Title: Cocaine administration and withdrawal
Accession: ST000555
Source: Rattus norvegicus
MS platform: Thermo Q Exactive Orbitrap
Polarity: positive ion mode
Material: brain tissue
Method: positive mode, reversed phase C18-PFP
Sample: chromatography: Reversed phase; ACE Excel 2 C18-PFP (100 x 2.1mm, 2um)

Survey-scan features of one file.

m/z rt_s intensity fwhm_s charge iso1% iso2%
591.5 349 3.3e4 3 - - -
671.4 349 3.0e4 3 1 51 -
592.5 349 3.0e4 4 - - -
632.2 349 2.9e4 4 - - -
818.3 350 6.4e4 3 - - -
815.7 350 4.9e4 4 1 83 -
284.4 350 2.9e4 4 - - -
405.7 350 9.7e4 2 1 23 -
416.7 350 7.9e4 2 - - -
397.3 350 4.8e4 3 - - -
350.2 350 3.8e4 2 - - -
373.1 351 3.7e4 5 - - -
959.2 351 3.4e4 3 - - -
492.3 351 3.4e4 7 - - -
961.0 351 3.4e4 3 1 66 -
784.9 351 1.0e5 6 - - -
390.4 351 4.4e4 2 - - -
627.3 351 3.9e4 2 1 62 -
959.7 351 3.7e4 6 - - -
799.6 351 3.4e4 9 1 73 -
369.0 351 3.2e4 2 - - -
906.5 351 3.2e4 3 - - -
603.4 351 3.1e4 3 - - -
283.3 351 3.0e4 3 - - -
413.4 352 1.0e5 2 - - -
870.6 352 9.7e4 2 - - -
807.0 352 8.7e4 6 - - -
819.6 352 4.8e4 5 - - -
621.4 352 4.8e4 2 - - -
833.7 352 4.7e4 2 - - -
407.5 352 4.4e4 3 - - -
746.4 352 4.2e4 4 1 51 -
696.2 352 3.5e4 2 1 37 -
449.7 352 3.2e4 4 - - -
848.5 352 6.4e4 6 1 74 -
379.3 352 3.3e4 8 - - -
371.1 353 9.4e4 3 - - -
375.5 353 6.8e4 2 - - -
739.3 353 5.2e4 3 - - -
256.3 353 3.5e4 8 - - -
